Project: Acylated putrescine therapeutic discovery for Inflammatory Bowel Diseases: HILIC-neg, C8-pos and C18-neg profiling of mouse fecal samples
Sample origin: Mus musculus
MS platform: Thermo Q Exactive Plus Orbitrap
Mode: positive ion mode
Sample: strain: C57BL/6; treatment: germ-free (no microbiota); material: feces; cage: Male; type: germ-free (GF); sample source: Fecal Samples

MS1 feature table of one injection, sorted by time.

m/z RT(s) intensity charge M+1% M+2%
383.331 422 4.3e5 1 36 -
839.626 422 7.6e5 - - -
421.383 422 6.9e5 1 32 -
580.438 422 4.7e5 - - -
399.399 422 3.0e5 1 34 -
692.469 422 3.0e5 1 41 -
579.462 422 2.6e5 - - -
973.805 422 1.9e5 1 59 -
608.433 422 5.1e5 1 34 -
687.837 422 4.5e5 3 102 -
862.141 422 3.4e5 2 59 -
732.685 422 1.9e5 1 60 -
445.368 423 2.8e5 1 26 -
404.410 423 2.7e5 1 33 -
411.324 423 2.5e5 1 30 -
673.162 423 5.2e5 1 32 -
612.194 423 1.9e5 - - -
575.423 423 3.5e5 - - -
485.360 423 2.4e5 1 36 -
553.441 423 2.0e5 - - -
840.128 424 7.5e5 2 56 -
673.831 424 3.0e5 - - -
581.106 424 2.8e5 - - -
505.404 424 1.9e5 1 36 -
371.400 424 5.0e5 1 27 -
469.366 424 4.6e5 - - -
447.384 424 2.8e5 1 31 -
579.425 424 2.3e5 - - -
565.762 424 9.1e5 3 87 -
464.410 424 4.9e5 1 35 -
601.187 424 2.5e5 - - -
590.181 424 2.1e5 2 63 -
955.571 424 2.0e5 1 60 31
594.450 424 1.9e5 - - -
934.642 425 7.1e5 1 58 21
673.497 425 5.7e5 - - -
939.597 425 5.6e5 1 57 18
659.155 425 3.7e5 - - -
780.562 425 2.0e5 3 123 -
697.503 425 1.8e5 - - -
658.486 425 5.7e5 3 110 -
765.886 425 2.2e5 1 45 -
644.814 425 1.9e5 - - -
589.930 425 1.8e5 - - -
957.201 426 2.1e5 - - -
409.347 427 3.1e5 1 35 -
766.221 427 3.0e5 - - -
579.174 427 2.6e5 - - -
682.493 427 1.9e5 - - -
751.546 427 3.1e5 3 75 -
568.168 427 2.9e5 - - -
667.817 427 2.1e5 1 44 -
519.360 427 1.8e5 1 36 -
498.347 428 3.3e5 - - -
567.917 428 2.0e5 - - -
556.910 428 1.9e5 2 89 -
629.135 428 6.6e5 3 114 -
643.811 428 6.2e5 3 104 -
736.535 428 3.5e5 - - -
935.188 428 2.3e5 2 66 -
956.700 428 1.8e5 - - -
751.211 428 2.4e5 - - -
682.827 428 1.9e5 - - -
766.555 428 1.8e5 - - -
503.302 428 2.3e5 - - -
615.129 429 4.3e5 - - -
467.386 429 3.9e5 - - -
736.870 429 3.9e5 3 77 -
668.152 429 1.8e5 - - -
614.460 429 6.8e5 1 25 -
416.410 429 6.1e5 1 28 -
399.383 429 4.7e5 1 27 -
468.390 429 2.2e5 - - -
545.903 429 1.8e5 - - -
397.415 430 4.2e5 1 28 -
557.161 430 2.1e5 - - -
653.141 430 1.9e5 3 137 -
614.794 430 7.4e5 - - -
721.860 430 3.9e5 - - -
912.673 430 2.9e5 2 98 -
934.687 430 2.5e5 - - -
453.370 431 4.3e5 1 31 -
626.704 431 1.9e5 - - -
431.352 431 7.5e5 1 31 -
722.194 431 4.9e5 - - -
535.148 431 2.1e5 - - -
546.154 431 2.1e5 2 43 -
407.328 432 4.1e5 1 28 -
707.853 432 3.2e5 - - -
722.529 432 2.9e5 - - -
638.466 432 2.0e5 - - -
562.567 432 1.8e5 - - -
599.785 432 6.8e5 3 95 -
692.509 432 5.6e5 - - -
707.184 432 4.5e5 1 42 -
453.334 432 3.3e5 1 29 -
600.452 433 4.7e5 - - -
891.663 433 1.9e5 - - -
707.519 433 5.0e5 1 17 -
397.368 433 4.5e5 1 26 -
586.112 433 2.6e5 - - -
446.421 433 2.5e5 1 33 -
650.443 433 2.5e5 - - -
692.843 433 5.7e5 3 66 -
890.660 433 3.2e5 2 98 -
800.243 433 2.0e5 - - -
397.383 433 2.5e5 1 33 -
615.698 433 2.1e5 - - -
785.234 433 2.1e5 - - -
615.442 433 1.8e5 2 95 -
561.416 433 1.8e5 1 49 -
716.851 433 1.8e5 - - -
397.347 434 7.5e5 1 33 -
678.503 434 4.5e5 - - -
604.942 434 2.5e5 - - -
585.109 434 1.1e6 3 92 -
869.149 434 7.7e5 2 55 -
593.684 434 2.8e5 - - -
585.778 434 6.9e5 - - -
678.837 434 2.8e5 - - -
604.691 434 2.4e5 - - -
564.463 434 2.1e5 - - -
593.935 434 2.0e5 - - -
569.416 435 4.5e5 1 40 -
785.902 435 1.8e5 - - -
868.647 435 7.5e5 - - -
677.833 435 6.4e5 3 110 -
513.135 435 1.9e5 - - -
663.493 435 8.1e5 1 12 -
800.578 436 1.9e5 - - -
785.568 436 2.5e5 - - -
663.158 436 7.7e5 - - -
663.827 436 5.2e5 - - -
478.426 436 4.7e5 1 36 -
682.448 436 3.4e5 1 49 -
963.707 436 2.4e5 1 70 -
582.678 436 3.0e5 - - -
593.435 436 2.5e5 - - -
568.428 437 1.1e6 - - -
599.447 437 6.2e5 - - -
649.152 437 5.5e5 - - -
770.558 437 2.8e5 3 128 -
582.929 437 1.9e5 - - -
653.454 437 3.2e5 - - -
755.883 437 3.1e5 3 140 -
571.922 437 1.8e5 - - -
571.671 437 2.8e5 2 41 -
664.161 437 2.7e5 - - -
582.427 437 2.5e5 - - -
964.209 438 2.4e5 1 33 -
469.330 438 5.9e5 1 36 -
672.824 438 2.0e5 - - -
447.347 438 1.0e6 1 32 -
560.665 438 2.4e5 - - -
560.916 438 2.4e5 - - -
657.814 438 2.0e5 3 102 -
571.421 439 2.9e5 - - -
648.483 439 8.0e5 3 112 -
741.207 439 4.0e5 3 123 -
942.196 439 2.9e5 1 32 -
672.490 439 1.8e5 1 46 -
756.551 439 2.9e5 - - -
560.414 439 2.9e5 - - -
409.347 440 7.6e5 1 34 -
634.811 440 2.5e5 - - -
649.486 440 2.5e5 - - -
942.698 440 1.9e5 - - -
641.215 440 1.8e5 2 49 -
619.468 440 7.9e5 - - -
634.476 440 5.5e5 - - -
442.405 440 4.7e5 1 37 -
646.427 440 3.6e5 1 42 -
549.408 440 2.8e5 - - -
630.208 440 2.3e5 - - -
726.532 440 4.6e5 3 136 -
941.695 440 2.5e5 - - -
633.807 441 8.6e5 3 99 -
549.909 441 2.0e5 - - -
919.681 441 3.1e5 2 97 -
549.658 441 2.8e5 - - -
547.520 441 2.1e5 1 36 -
727.535 441 2.0e5 - - -
819.591 441 1.9e5 - - -
619.801 441 5.2e5 - - -
619.132 442 7.9e5 1 30 -
712.191 442 6.9e5 - - -
538.401 442 2.2e5 2 79 -
619.201 442 2.4e5 - - -
402.349 442 2.1e5 1 40 -
711.856 443 5.4e5 1 39 -
712.525 443 4.4e5 - - -
538.652 443 2.7e5 2 32 -
697.850 443 5.0e5 - - -
804.915 443 2.4e5 - - -
608.466 444 8.3e5 1 37 10
650.359 444 4.6e5 2 85 -
607.944 444 2.6e5 2 84 -
527.394 444 2.2e5 - - -
366.140 444 4.8e5 1 16 -
608.195 444 3.1e5 - - -
354.373 444 2.7e5 1 24 -
697.181 444 6.9e5 3 109 -
685.465 445 5.2e5 1 40 -
698.184 445 2.3e5 - - -
527.645 445 2.1e5 - - -
897.669 445 6.5e5 2 107 -
566.419 445 3.3e5 - - -
618.951 445 1.9e5 - - -
663.483 445 6.2e5 1 36 9
645.473 445 2.8e5 1 43 -
596.938 445 2.6e5 - - -
789.905 445 2.6e5 3 137 -
597.188 445 3.2e5 - - -
369.352 446 9.8e5 1 32 -
742.544 446 1.9e5 1 44 -
720.563 446 1.8e5 - - -
682.506 446 8.0e5 3 112 -
410.350 446 1.9e5 - - -
586.433 447 2.9e5 - - -
971.217 447 2.9e5 - - -
597.439 447 2.7e5 - - -
790.574 447 2.2e5 - - -
516.639 447 2.1e5 - - -
760.889 447 4.6e5 - - -
775.564 447 3.9e5 3 72 -
736.697 447 2.6e5 1 70 -
675.677 447 2.2e5 - - -
413.363 447 2.0e5 - - -
671.561 447 1.9e5 1 45 -
667.830 447 9.9e5 3 111 -
653.155 447 9.0e5 - - -
430.405 447 4.8e5 1 28 -
1015.243 447 2.1e5 - - -
650.536 447 4.5e5 1 42 -
586.182 447 3.9e5 - - -
437.318 447 1.9e5 1 34 -
574.924 448 2.7e5 2 101 -
993.230 448 2.5e5 2 70 -
797.718 448 2.0e5 1 61 -
668.499 448 7.2e5 - - -
238.067 448 5.3e5 - - -
278.245 448 4.0e5 - - -
668.833 448 3.0e5 - - -
655.976 448 2.2e5 - - -
655.492 448 6.9e5 - - -
1099.711 448 3.8e5 - - -
631.494 448 3.8e5 - - -
585.931 448 3.3e5 - - -
634.427 448 2.6e5 1 42 -
761.558 448 1.9e5 - - -
745.879 448 5.2e5 - - -
761.223 448 3.6e5 - - -
775.230 448 3.4e5 - - -
992.728 448 2.2e5 - - -
553.390 449 9.7e5 1 37 -
648.520 449 2.1e5 1 50 -
653.490 449 1.0e6 - - -
746.213 449 6.2e5 - - -
760.554 449 4.7e5 - - -
970.715 449 2.9e5 1 81 -
655.725 449 2.0e5 - - -
644.969 449 1.9e5 - - -
575.175 449 3.8e5 - - -
563.918 450 3.0e5 - - -
653.823 450 6.5e5 - - -
746.548 450 4.3e5 - - -
654.158 450 3.2e5 - - -
544.509 450 1.8e5 - - -
732.206 450 2.5e5 - - -
644.718 450 2.5e5 - - -
471.383 450 2.2e5 1 41 -
644.467 450 1.8e5 - - -
553.413 451 3.1e5 - - -
564.169 451 3.7e5 - - -
516.426 451 2.9e5 1 34 -
746.882 451 2.1e5 - - -
731.203 451 6.0e5 3 133 -
657.593 451 5.6e5 1 52 -
948.701 451 3.4e5 2 99 -
633.712 451 2.8e5 2 46 -
633.962 451 2.5e5 - - -
838.938 451 2.2e5 - - -
580.530 451 2.7e5 1 36 -
622.455 451 2.7e5 - - -
574.484 452 8.7e5 1 45 11
429.394 452 5.7e5 - - -
406.376 452 3.2e5 - - -
564.431 452 8.0e5 1 39 -
569.385 452 5.9e5 1 36 -
638.479 452 1.0e6 3 101 -
615.499 452 5.4e5 1 44 -
552.911 452 3.7e5 - - -
656.495 452 3.1e5 - - -
633.461 452 2.4e5 - - -
823.928 452 1.8e5 3 132 -
405.373 452 1.0e6 - - -
444.420 452 7.7e5 1 34 99
716.528 452 7.6e5 3 113 -
553.162 452 4.6e5 - - -
452.379 452 4.3e5 - - -
622.705 452 3.8e5 - - -
622.956 452 3.1e5 - - -
542.406 452 2.7e5 - - -
458.436 452 2.0e5 - - -
748.697 452 2.0e5 1 66 -
449.375 453 8.2e5 1 36 -
402.394 453 8.0e5 1 23 -
926.689 453 6.9e5 2 108 -
407.350 453 5.1e5 1 32 -
395.368 453 3.8e5 1 36 -
442.405 453 3.1e5 1 33 -
646.427 453 2.1e5 1 43 -
810.256 453 2.0e5 - - -
624.807 453 5.0e5 - - -
427.378 453 3.9e5 1 27 -
702.856 453 3.5e5 - - -
809.252 453 2.2e5 3 161 -
1038.658 453 1.8e5 - - -
531.149 453 2.8e5 - - -
541.905 453 2.8e5 - - -
530.898 453 2.7e5 - - -
568.428 454 1.2e6 - - -
599.446 454 1.1e6 1 49 10
717.531 454 3.6e5 - - -
542.155 454 3.4e5 2 40 -
625.141 454 2.1e5 - - -
591.417 454 5.9e5 1 42 -
611.699 454 3.7e5 - - -
611.448 454 3.3e5 2 96 -
701.852 454 8.9e5 3 111 -
567.421 454 4.9e5 - - -
653.454 454 4.2e5 1 51 -
794.911 454 4.0e5 - - -
1021.749 455 1.9e5 - - -
928.193 455 1.8e5 - - -
600.692 455 4.0e5 - - -
795.246 455 3.0e5 - - -
794.577 456 2.7e5 - - -
687.177 456 1.0e6 1 29 -
631.491 456 5.7e5 1 44 -
779.901 456 3.9e5 1 49 -
600.943 456 3.8e5 - - -
1022.251 456 2.1e5 - - -
519.892 456 2.0e5 - - -
589.685 456 4.1e5 2 48 -
626.536 456 2.7e5 1 46 -
687.511 457 1.1e6 3 64 -
780.570 457 3.2e5 - - -
766.229 457 2.2e5 - - -
765.895 457 4.1e5 - - -
641.354 457 3.7e5 - - -
520.142 457 2.3e5 - - -
589.936 457 3.6e5 - - -
578.930 457 3.2e5 - - -
485.360 457 1.8e5 - - -
780.236 457 4.9e5 - - -
1000.237 458 2.7e5 2 63 -
578.428 458 3.5e5 - - -
589.435 458 2.8e5 - - -
641.855 458 2.4e5 2 48 -
673.170 458 7.0e5 - - -
673.505 458 3.7e5 - - -
366.139 458 2.3e5 - - -
544.509 459 7.0e5 1 43 9
578.679 459 5.1e5 - - -
765.226 459 4.5e5 3 126 -
387.362 459 2.3e5 - - -
610.380 459 2.1e5 2 69 -
999.736 459 1.9e5 1 87 -
876.604 459 1.8e5 1 47 -
978.224 459 3.4e5 - - -
395.367 459 3.3e5 1 32 -
409.344 459 3.3e5 1 24 -
659.229 459 2.0e5 - - -
843.609 459 1.8e5 - - -
672.502 459 9.5e5 - - -
567.923 459 3.3e5 - - -
487.378 459 2.9e5 1 38 -
648.222 459 2.7e5 - - -
640.588 459 2.6e5 1 53 -
647.971 459 2.0e5 2 113 -
750.551 460 5.5e5 3 152 -
644.154 460 5.1e5 - - -
567.672 460 4.4e5 2 41 -
657.826 460 1.1e6 3 116 -
977.722 460 3.2e5 - - -
591.499 460 2.1e5 - - -
836.544 460 2.0e5 - - -
383.367 460 5.5e5 1 31 -
625.958 460 2.8e5 1 33 -
556.415 460 3.9e5 1 23 -
590.599 460 2.7e5 1 49 -
736.209 461 9.0e5 3 68 -
556.666 461 4.4e5 2 47 -
637.216 461 3.7e5 2 47 -
828.600 461 2.2e5 1 57 -
762.504 461 2.0e5 - - -
636.964 461 2.8e5 2 127 -
978.725 461 2.0e5 - - -
957.214 461 1.9e5 - - -
